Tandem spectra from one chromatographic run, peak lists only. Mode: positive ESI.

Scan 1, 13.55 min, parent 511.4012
117.074 (140)
136.105 (124)
141.116 (122)
150.136 (104)
158.963 (133)
182.899 (122)
223.126 (104)
254.281 (124)
308.883 (200)
375.948 (133)
376.944 (153)
381.784 (142)
427.333 (168)
442.315 (115)
444.027 (157)
449.285 (106)
508.603 (288)
509.341 (262)
509.559 (215)
509.588 (175)
509.827 (137)
511.397 (1000)

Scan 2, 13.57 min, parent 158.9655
94.075 (227)
145.076 (488)
146.084 (1000)
149.072 (171)
149.118 (180)

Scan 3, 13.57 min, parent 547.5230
135.004 (122)
158.965 (109)
181.140 (153)
193.162 (130)
197.076 (113)
210.184 (887)
211.190 (289)
227.212 (254)
228.212 (107)
270.970 (136)
272.982 (126)
275.904 (118)
362.924 (122)
410.777 (126)
419.279 (115)
441.293 (128)
495.480 (115)
530.486 (200)
532.894 (111)
545.368 (183)
545.406 (181)
547.518 (1000)

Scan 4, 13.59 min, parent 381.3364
107.964 (49)
135.003 (67)
145.099 (41)
158.965 (31)
175.951 (42)
190.908 (30)
212.034 (33)
226.955 (40)
255.986 (36)
275.012 (43)
283.854 (33)
288.091 (28)
310.957 (28)
315.190 (29)
356.154 (24)
379.232 (32)
379.309 (34)
381.334 (1000)

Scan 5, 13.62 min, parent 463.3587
135.002 (142)
161.130 (147)
200.954 (158)
216.924 (178)
226.949 (319)
243.943 (142)
257.941 (125)
260.926 (131)
269.031 (119)
270.972 (128)
297.222 (128)
326.910 (167)
348.325 (114)
349.191 (111)
377.215 (114)
389.253 (142)
398.038 (153)
422.333 (150)
445.362 (156)
461.054 (161)
461.332 (270)
463.355 (1000)

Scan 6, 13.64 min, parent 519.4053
117.963 (116)
120.080 (107)
132.984 (136)
134.999 (134)
140.149 (123)
150.128 (140)
163.150 (107)
203.943 (118)
270.317 (287)
316.010 (110)
392.961 (129)
421.311 (107)
425.048 (145)
448.387 (112)
452.374 (158)
458.229 (127)
479.345 (279)
480.336 (118)
481.363 (112)
496.353 (125)
517.370 (173)
519.401 (1000)

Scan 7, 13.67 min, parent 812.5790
135.002 (208)
135.099 (136)
146.982 (151)
150.128 (1000)
151.131 (329)
167.124 (136)
179.004 (136)
200.951 (359)
226.957 (129)
238.899 (141)
244.972 (134)
265.962 (131)
268.976 (225)
270.978 (146)
402.933 (193)
404.913 (146)
481.292 (168)
538.333 (136)
556.873 (168)
572.950 (151)
596.967 (151)
726.574 (149)

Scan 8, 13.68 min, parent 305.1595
135.004 (106)
216.898 (86)
303.191 (90)
305.157 (1000)

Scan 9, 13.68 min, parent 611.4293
129.990 (107)
132.986 (131)
150.127 (137)
173.076 (255)
200.953 (291)
226.954 (133)
282.953 (105)
336.927 (443)
374.210 (120)
404.912 (107)
408.956 (126)
411.180 (103)
458.946 (109)
472.903 (143)
473.296 (113)
473.361 (111)
475.906 (133)
546.365 (126)
603.960 (120)
608.421 (122)
609.402 (129)
611.426 (1000)

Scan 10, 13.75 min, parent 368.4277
106.947 (40)
107.969 (47)
118.990 (30)
129.986 (42)
158.968 (48)
173.081 (49)
184.899 (54)
186.890 (38)
200.832 (24)
216.926 (42)
311.133 (32)
320.116 (43)
324.328 (29)
325.203 (21)
327.223 (29)
339.149 (24)
351.359 (43)
366.220 (54)
366.329 (35)
368.424 (1000)

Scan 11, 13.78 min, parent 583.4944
107.967 (111)
132.988 (122)
135.003 (95)
158.963 (113)
184.885 (193)
187.146 (111)
193.170 (128)
226.954 (286)
250.180 (102)
251.109 (106)
261.145 (124)
314.995 (108)
329.207 (130)
353.175 (102)
373.168 (134)
378.840 (102)
447.909 (163)
449.859 (95)
493.900 (119)
545.496 (102)
581.482 (134)
583.488 (1000)

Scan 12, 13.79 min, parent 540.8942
126.132 (96)
135.005 (238)
200.953 (337)
252.273 (289)
253.273 (160)
255.942 (99)
264.267 (1000)
265.273 (328)
270.980 (202)
282.279 (144)
283.286 (145)
336.930 (138)
441.231 (88)
491.506 (100)
497.267 (109)
499.275 (214)
502.496 (144)
520.509 (652)
521.507 (229)
538.532 (93)
539.329 (180)
539.390 (96)

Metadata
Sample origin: Veillonella sp. 6127
MS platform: maXis
Sample: material: biofilm extract
Title: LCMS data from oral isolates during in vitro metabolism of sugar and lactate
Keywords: oral bacteria
